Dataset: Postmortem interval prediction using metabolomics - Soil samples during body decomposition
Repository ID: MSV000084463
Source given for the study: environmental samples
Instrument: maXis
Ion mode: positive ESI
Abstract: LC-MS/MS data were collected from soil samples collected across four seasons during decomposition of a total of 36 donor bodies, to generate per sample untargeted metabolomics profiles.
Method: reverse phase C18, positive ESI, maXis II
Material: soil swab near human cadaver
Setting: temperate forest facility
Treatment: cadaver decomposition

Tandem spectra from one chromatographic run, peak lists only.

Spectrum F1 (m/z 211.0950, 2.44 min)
strong (over 40%): 211.093, 149.059
medium (10 to 40%): 194.081, 193.136, 193.070, 149.032, 105.031, 105.009, 101.061, 95.049

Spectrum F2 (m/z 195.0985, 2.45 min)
strong (over 40%): 195.100
weak (up to 10%): 179.065

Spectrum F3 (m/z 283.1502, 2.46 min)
strong (over 40%): 283.150
medium (10 to 40%): 281.142, 265.136
weak (up to 10%): 267.113, 265.253, 251.135, 247.242, 151.137, 125.091, 105.077

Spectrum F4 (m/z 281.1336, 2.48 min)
strong (over 40%): 281.136
weak (up to 10%): 265.256, 262.188, 261.187, 251.052, 247.126, 241.045, 177.161, 155.142, 111.117

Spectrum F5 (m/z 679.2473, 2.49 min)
strong (over 40%): 365.137, 337.098
medium (10 to 40%): 366.133, 338.105
weak (up to 10%): 367.138, 337.038

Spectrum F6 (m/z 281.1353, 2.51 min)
strong (over 40%): 281.135
medium (10 to 40%): 265.145, 265.122, 224.037, 97.099
weak (up to 10%): 275.024, 263.227, 263.140, 181.160, 163.144

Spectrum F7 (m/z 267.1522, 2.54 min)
strong (over 40%): 267.155
medium (10 to 40%): 265.135, 109.068
weak (up to 10%): 265.177, 251.137, 249.170, 225.108, 208.112, 127.072, 102.049

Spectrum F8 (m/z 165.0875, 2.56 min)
strong (over 40%): 143.988, 133.066, 132.049, 123.079, 95.048

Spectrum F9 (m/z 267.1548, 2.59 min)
strong (over 40%): 267.155
weak (up to 10%): 265.141, 251.097, 231.126, 213.108, 207.109, 189.109, 157.106, 107.085, 99.041

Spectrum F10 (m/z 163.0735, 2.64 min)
strong (over 40%): 163.071, 105.035
medium (10 to 40%): 127.014, 105.014

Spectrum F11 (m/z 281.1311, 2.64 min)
strong (over 40%): 265.141, 263.126, 256.960, 235.099, 231.053, 213.038, 179.022, 157.097, 121.065, 105.031

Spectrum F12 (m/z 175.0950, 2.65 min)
strong (over 40%): 175.094
medium (10 to 40%): 129.093, 111.077
weak (up to 10%): 158.088, 157.062, 86.912

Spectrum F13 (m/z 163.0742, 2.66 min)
strong (over 40%): 163.072
medium (10 to 40%): 105.035

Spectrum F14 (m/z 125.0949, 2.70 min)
strong (over 40%): 125.094
medium (10 to 40%): 108.085, 107.085, 97.082, 84.958, 79.055
weak (up to 10%): 97.097

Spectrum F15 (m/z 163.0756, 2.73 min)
strong (over 40%): 163.074
medium (10 to 40%): 105.037

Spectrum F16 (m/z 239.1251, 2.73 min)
strong (over 40%): 239.122, 164.073, 163.073
medium (10 to 40%): 233.064, 222.129, 193.048, 177.140, 123.097, 105.034, 95.092

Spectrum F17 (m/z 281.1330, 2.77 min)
strong (over 40%): 281.135
weak (up to 10%): 227.020, 219.099, 179.037, 161.064, 155.149, 139.036, 99.113, 95.084, 85.089

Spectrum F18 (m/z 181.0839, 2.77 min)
strong (over 40%): 181.081
medium (10 to 40%): 171.069, 171.026, 163.113, 159.979, 137.058, 119.088, 119.019, 113.063, 111.047

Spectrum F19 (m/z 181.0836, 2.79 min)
strong (over 40%): 181.082
medium (10 to 40%): 165.127, 157.968, 153.080, 141.952, 137.091, 134.066, 113.014, 108.084, 107.054

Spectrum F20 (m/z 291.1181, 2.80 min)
strong (over 40%): 291.121
medium (10 to 40%): 289.119, 253.089, 231.090, 229.225, 210.126, 149.021
weak (up to 10%): 253.113, 181.088, 123.113

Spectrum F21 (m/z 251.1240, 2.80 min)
strong (over 40%): 251.125
weak (up to 10%): 249.091, 216.015, 197.054, 187.080, 177.097, 161.085, 143.099, 139.120, 95.081

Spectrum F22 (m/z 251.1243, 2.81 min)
strong (over 40%): 251.121
weak (up to 10%): 249.107, 193.080, 191.080, 189.085, 180.069, 176.042, 170.071, 153.090, 117.089

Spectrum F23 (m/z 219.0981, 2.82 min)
strong (over 40%): 219.096, 105.033
medium (10 to 40%): 214.980, 207.061, 201.113, 197.007, 183.102, 173.117, 163.077, 155.110

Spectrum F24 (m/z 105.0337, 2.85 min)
strong (over 40%): 105.034
medium (10 to 40%): 105.073
weak (up to 10%): 105.469, 105.392, 105.188, 104.998

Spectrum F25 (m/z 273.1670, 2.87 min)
strong (over 40%): 273.166
medium (10 to 40%): 258.008, 241.076, 240.153, 239.129, 237.157, 151.042, 121.034
weak (up to 10%): 238.057, 171.094

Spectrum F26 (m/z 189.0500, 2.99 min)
strong (over 40%): 189.049
weak (up to 10%): 179.104, 149.050, 135.048

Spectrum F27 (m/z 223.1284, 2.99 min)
strong (over 40%): 223.130
medium (10 to 40%): 164.083
weak (up to 10%): 207.141, 205.082, 173.079, 158.052, 137.099, 137.059, 105.033, 85.026

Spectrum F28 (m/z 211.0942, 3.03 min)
strong (over 40%): 211.090, 149.064, 105.028
medium (10 to 40%): 193.159, 163.087, 149.023, 110.098, 97.994

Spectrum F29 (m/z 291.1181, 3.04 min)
strong (over 40%): 291.118
weak (up to 10%): 275.202, 267.066, 214.127, 198.095, 193.107, 189.102, 105.033, 97.064, 95.074

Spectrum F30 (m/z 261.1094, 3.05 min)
strong (over 40%): 261.108
weak (up to 10%): 259.084, 227.125, 225.144, 197.117, 196.084, 183.119, 171.051, 161.137, 137.086

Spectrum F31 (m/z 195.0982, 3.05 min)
strong (over 40%): 195.100
medium (10 to 40%): 191.049, 135.086, 133.096, 99.046
weak (up to 10%): 177.119, 170.934

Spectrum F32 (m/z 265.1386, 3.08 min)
strong (over 40%): 265.139
weak (up to 10%): 263.112, 249.135, 223.103, 205.081, 190.064, 175.072, 173.063, 145.062, 95.086

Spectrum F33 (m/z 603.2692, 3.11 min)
strong (over 40%): 415.164, 365.133
medium (10 to 40%): 366.131, 337.103, 291.117, 263.087, 263.068, 245.075, 227.060, 209.076

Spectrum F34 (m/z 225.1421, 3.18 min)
strong (over 40%): 225.143
weak (up to 10%): 209.160, 207.157, 207.128, 191.101, 183.079, 163.105, 157.964, 125.045, 83.053

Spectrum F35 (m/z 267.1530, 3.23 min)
strong (over 40%): 267.153
medium (10 to 40%): 249.134, 233.131
weak (up to 10%): 249.173, 249.069, 233.074, 204.075, 203.187, 175.001, 163.091

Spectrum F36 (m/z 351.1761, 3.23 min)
strong (over 40%): 351.172
medium (10 to 40%): 349.190, 349.159, 332.112, 311.100, 267.165, 235.089, 233.154, 196.086, 83.018

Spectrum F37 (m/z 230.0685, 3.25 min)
strong (over 40%): 230.065, 215.018, 197.014, 105.034
medium (10 to 40%): 212.098, 207.052, 179.003, 160.988, 150.065, 149.059

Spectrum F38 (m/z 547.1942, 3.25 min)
strong (over 40%): 337.101
medium (10 to 40%): 338.108, 233.075
weak (up to 10%): 181.048

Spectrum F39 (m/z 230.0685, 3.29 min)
strong (over 40%): 105.032
medium (10 to 40%): 215.018, 212.100, 207.058, 197.012, 178.996, 163.001, 160.991, 150.064, 149.037

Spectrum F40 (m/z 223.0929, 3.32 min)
strong (over 40%): 223.090
medium (10 to 40%): 207.145, 101.061
weak (up to 10%): 212.980, 207.128, 205.118, 187.054, 167.038, 163.036, 139.075

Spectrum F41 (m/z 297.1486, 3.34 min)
strong (over 40%): 295.177, 279.182, 279.143, 279.117, 277.163, 257.239, 199.072, 177.092, 153.129, 135.078

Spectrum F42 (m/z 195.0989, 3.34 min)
strong (over 40%): 195.095
medium (10 to 40%): 179.095, 159.075, 109.048

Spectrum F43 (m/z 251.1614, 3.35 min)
strong (over 40%): 247.082, 230.056, 223.018, 175.098, 147.113
medium (10 to 40%): 229.083

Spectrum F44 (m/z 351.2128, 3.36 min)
strong (over 40%): 351.209
medium (10 to 40%): 349.190, 349.167, 333.199, 293.128, 235.094
weak (up to 10%): 211.092, 192.076, 189.132, 151.050

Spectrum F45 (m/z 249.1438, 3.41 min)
strong (over 40%): 249.142
weak (up to 10%): 247.019, 233.157, 228.022, 220.091, 205.041, 192.084, 181.060, 157.068, 80.939

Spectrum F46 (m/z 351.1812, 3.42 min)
strong (over 40%): 351.186, 235.095
medium (10 to 40%): 349.163, 293.133
weak (up to 10%): 349.127, 349.106, 307.136, 277.110, 277.085, 251.126

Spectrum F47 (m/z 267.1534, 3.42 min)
strong (over 40%): 267.155
medium (10 to 40%): 251.121, 168.112, 163.116, 149.052
weak (up to 10%): 249.122, 239.056, 233.112, 222.118, 210.105

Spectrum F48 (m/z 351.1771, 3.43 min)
strong (over 40%): 351.177
medium (10 to 40%): 349.201, 349.153, 349.081, 346.290, 293.137, 235.101, 235.087, 165.094, 141.074

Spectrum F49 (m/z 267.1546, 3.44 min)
strong (over 40%): 267.153
medium (10 to 40%): 251.160, 249.153, 203.135, 97.050, 95.049
weak (up to 10%): 179.089, 168.101, 137.135, 125.100

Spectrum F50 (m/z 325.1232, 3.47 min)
strong (over 40%): 325.120, 323.184, 323.138
medium (10 to 40%): 323.019, 285.266, 251.162, 177.040, 173.113, 164.080, 99.042

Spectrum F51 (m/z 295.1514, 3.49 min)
strong (over 40%): 295.147
medium (10 to 40%): 279.205, 279.102, 173.097, 152.064
weak (up to 10%): 237.217, 181.024, 179.143, 166.045, 159.110

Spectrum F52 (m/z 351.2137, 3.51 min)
strong (over 40%): 351.211
medium (10 to 40%): 349.196, 349.159, 105.036
weak (up to 10%): 349.126, 333.150, 309.030, 167.070, 165.085, 133.109

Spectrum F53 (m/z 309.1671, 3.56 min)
strong (over 40%): 309.166
medium (10 to 40%): 307.158, 307.124, 291.118, 283.026, 270.065, 245.040, 221.038, 101.048
weak (up to 10%): 259.091

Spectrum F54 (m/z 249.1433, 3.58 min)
strong (over 40%): 243.075, 231.106, 191.106, 175.124, 161.107, 142.124
medium (10 to 40%): 187.239

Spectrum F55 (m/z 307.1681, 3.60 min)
strong (over 40%): 305.230, 305.099, 291.180, 289.147, 227.075, 173.093, 147.076, 113.003, 107.049, 99.050

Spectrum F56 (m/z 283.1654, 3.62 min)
strong (over 40%): 283.163
medium (10 to 40%): 265.250, 265.160, 247.246, 211.070, 183.104, 181.047, 171.136, 115.112, 107.029

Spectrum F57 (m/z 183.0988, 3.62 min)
strong (over 40%): 183.099
medium (10 to 40%): 180.013, 178.959, 167.111, 165.093, 161.967, 159.976, 113.961, 112.925, 95.087

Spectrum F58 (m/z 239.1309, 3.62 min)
strong (over 40%): 163.076
medium (10 to 40%): 221.144, 215.047, 213.042, 164.079, 163.039, 123.084, 95.057
weak (up to 10%): 83.931

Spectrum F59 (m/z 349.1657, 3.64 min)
strong (over 40%): 349.165
medium (10 to 40%): 347.174, 189.107
weak (up to 10%): 333.164, 271.086, 243.127, 192.991, 189.131, 159.090, 153.083

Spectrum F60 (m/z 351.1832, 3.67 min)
strong (over 40%): 349.195, 349.169
medium (10 to 40%): 349.133, 349.089, 293.128, 259.126, 254.192, 212.046, 208.114, 192.076

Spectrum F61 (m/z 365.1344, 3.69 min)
strong (over 40%): 365.133
weak (up to 10%): 363.289, 363.163, 319.142, 286.139, 243.108, 233.182, 219.137, 149.061, 117.086

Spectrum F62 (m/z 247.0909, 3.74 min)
strong (over 40%): 216.018, 148.090, 99.085
medium (10 to 40%): 141.927

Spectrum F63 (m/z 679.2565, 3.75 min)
strong (over 40%): 365.134, 337.100
medium (10 to 40%): 366.138, 335.181
weak (up to 10%): 367.112, 366.079, 365.204, 365.033, 338.098, 257.158

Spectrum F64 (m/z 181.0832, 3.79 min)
strong (over 40%): 181.083
medium (10 to 40%): 175.032, 171.066, 163.072, 141.053, 120.091, 106.009, 103.055, 99.044
weak (up to 10%): 135.069

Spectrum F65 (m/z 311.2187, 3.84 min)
strong (over 40%): 311.217, 307.088, 295.173, 293.213, 253.126, 163.122, 163.105, 155.108, 149.155, 145.051

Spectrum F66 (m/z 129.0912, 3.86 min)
strong (over 40%): 129.092, 129.072
medium (10 to 40%): 128.076, 128.034

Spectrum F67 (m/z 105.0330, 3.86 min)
strong (over 40%): 81.035

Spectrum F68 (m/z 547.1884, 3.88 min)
strong (over 40%): 337.101
medium (10 to 40%): 338.106, 233.077
weak (up to 10%): 339.106, 335.180, 233.051

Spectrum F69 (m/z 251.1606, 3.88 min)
strong (over 40%): 251.161
weak (up to 10%): 249.131, 233.097, 216.126, 205.125, 183.100, 181.048, 169.101, 167.107, 95.086

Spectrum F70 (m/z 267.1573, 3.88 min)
strong (over 40%): 267.155
medium (10 to 40%): 265.137, 155.113
weak (up to 10%): 226.088, 209.155, 162.147, 149.133, 123.071, 99.119, 83.049

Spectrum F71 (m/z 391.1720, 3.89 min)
strong (over 40%): 391.168
medium (10 to 40%): 389.192, 233.080
weak (up to 10%): 389.086, 373.219, 231.120, 218.150, 181.059, 171.053, 149.095

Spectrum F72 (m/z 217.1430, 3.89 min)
strong (over 40%): 197.013, 196.978, 194.009, 182.115, 178.996, 160.991, 153.126, 134.012, 125.065, 105.027

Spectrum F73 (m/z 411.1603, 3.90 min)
strong (over 40%): 411.165, 351.136
medium (10 to 40%): 409.264, 409.227, 391.184, 291.115, 271.102, 210.982, 149.086
weak (up to 10%): 251.170

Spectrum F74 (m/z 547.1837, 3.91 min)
strong (over 40%): 337.103
medium (10 to 40%): 338.106, 233.076
weak (up to 10%): 339.115

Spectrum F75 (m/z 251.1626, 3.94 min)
strong (over 40%): 251.162
medium (10 to 40%): 214.165, 206.105, 203.143, 171.179, 155.104, 149.053, 107.047
weak (up to 10%): 233.226, 169.120

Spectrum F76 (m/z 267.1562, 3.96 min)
strong (over 40%): 267.155
medium (10 to 40%): 227.127, 159.124, 135.084, 133.102
weak (up to 10%): 249.137, 249.107, 191.134, 159.108, 127.070

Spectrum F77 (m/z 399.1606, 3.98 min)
strong (over 40%): 397.265, 189.072, 149.059
medium (10 to 40%): 379.285, 363.219, 293.092, 220.100, 197.104, 192.075, 150.063

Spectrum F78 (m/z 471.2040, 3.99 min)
strong (over 40%): 261.109
medium (10 to 40%): 262.109, 233.078
weak (up to 10%): 234.074

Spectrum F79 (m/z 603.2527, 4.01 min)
strong (over 40%): 365.135
medium (10 to 40%): 366.141, 261.112
weak (up to 10%): 262.111

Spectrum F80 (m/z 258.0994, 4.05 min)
strong (over 40%): 215.013, 197.011, 164.075, 163.077
medium (10 to 40%): 258.097, 240.098, 175.007, 173.146, 160.989, 105.035

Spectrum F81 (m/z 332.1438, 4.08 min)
strong (over 40%): 149.060
medium (10 to 40%): 330.205, 149.035, 105.035
weak (up to 10%): 277.156, 262.121, 213.054, 209.059, 190.108, 165.047

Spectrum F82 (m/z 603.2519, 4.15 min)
strong (over 40%): 365.132
medium (10 to 40%): 366.139, 261.112
weak (up to 10%): 387.199, 367.143, 262.116, 261.048, 259.084, 177.117

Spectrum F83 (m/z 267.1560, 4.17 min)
strong (over 40%): 267.155
medium (10 to 40%): 249.131, 233.187, 197.021, 191.153, 153.132, 113.072
weak (up to 10%): 246.030, 221.126, 127.115

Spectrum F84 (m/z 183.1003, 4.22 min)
strong (over 40%): 165.108, 165.088, 165.078, 159.953, 88.938
medium (10 to 40%): 138.017

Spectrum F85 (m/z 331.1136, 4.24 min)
strong (over 40%): 331.117, 149.059
weak (up to 10%): 329.008, 315.138, 310.962, 151.073, 150.064, 149.014, 138.920, 105.029

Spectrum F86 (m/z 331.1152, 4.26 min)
strong (over 40%): 331.115
medium (10 to 40%): 149.058
weak (up to 10%): 312.202, 295.240, 294.220, 234.999, 150.056, 147.079, 105.033, 95.090

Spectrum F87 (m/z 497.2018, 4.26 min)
strong (over 40%): 261.108, 259.092
medium (10 to 40%): 497.199, 262.109, 260.097
weak (up to 10%): 438.182, 338.118, 317.140, 175.120

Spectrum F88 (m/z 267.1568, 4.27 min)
strong (over 40%): 267.154
medium (10 to 40%): 125.095
weak (up to 10%): 249.149, 245.021, 231.040, 226.120, 222.939, 220.085, 155.111, 140.153

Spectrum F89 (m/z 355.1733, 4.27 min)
strong (over 40%): 295.157, 235.133, 175.111, 175.078
medium (10 to 40%): 353.164, 353.100, 338.173, 296.151, 236.131, 130.075

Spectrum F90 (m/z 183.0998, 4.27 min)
strong (over 40%): 183.097
medium (10 to 40%): 177.982, 159.962, 154.097, 141.956, 131.976
weak (up to 10%): 179.934, 166.083

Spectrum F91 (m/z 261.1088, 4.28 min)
strong (over 40%): 261.108
weak (up to 10%): 259.092

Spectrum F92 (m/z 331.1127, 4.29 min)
strong (over 40%): 331.117, 177.087, 149.059
medium (10 to 40%): 275.183, 261.109, 237.143, 196.088, 181.111, 177.029, 151.097

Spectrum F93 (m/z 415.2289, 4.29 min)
strong (over 40%): 415.224, 261.106
medium (10 to 40%): 261.078, 259.093, 233.090, 227.130, 189.113, 149.061, 125.094, 123.006

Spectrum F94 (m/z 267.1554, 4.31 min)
strong (over 40%): 267.154
medium (10 to 40%): 135.123
weak (up to 10%): 251.198, 251.116, 249.186, 249.134, 207.114, 173.084, 161.099, 105.035

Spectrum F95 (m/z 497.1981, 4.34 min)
strong (over 40%): 497.204, 261.109
medium (10 to 40%): 495.295, 337.098, 257.113
weak (up to 10%): 494.304, 438.169, 437.172, 378.148, 377.166

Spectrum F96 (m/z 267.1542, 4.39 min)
strong (over 40%): 263.086, 249.199, 249.151, 222.140, 202.959, 185.133, 183.105, 169.041, 165.037, 122.102

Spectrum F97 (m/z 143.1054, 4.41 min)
strong (over 40%): 143.104
medium (10 to 40%): 125.095

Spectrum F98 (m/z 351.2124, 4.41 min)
strong (over 40%): 351.208
medium (10 to 40%): 349.190, 141.092
weak (up to 10%): 349.131, 303.107, 286.049, 227.040, 173.120, 152.978, 125.097

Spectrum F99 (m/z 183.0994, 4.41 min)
strong (over 40%): 183.097
medium (10 to 40%): 137.055, 84.936
weak (up to 10%): 177.956, 159.965, 109.093, 99.044

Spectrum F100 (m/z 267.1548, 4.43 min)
strong (over 40%): 267.158
medium (10 to 40%): 249.153, 238.185, 177.119
weak (up to 10%): 249.195, 209.110, 181.130, 153.045, 127.074, 101.064
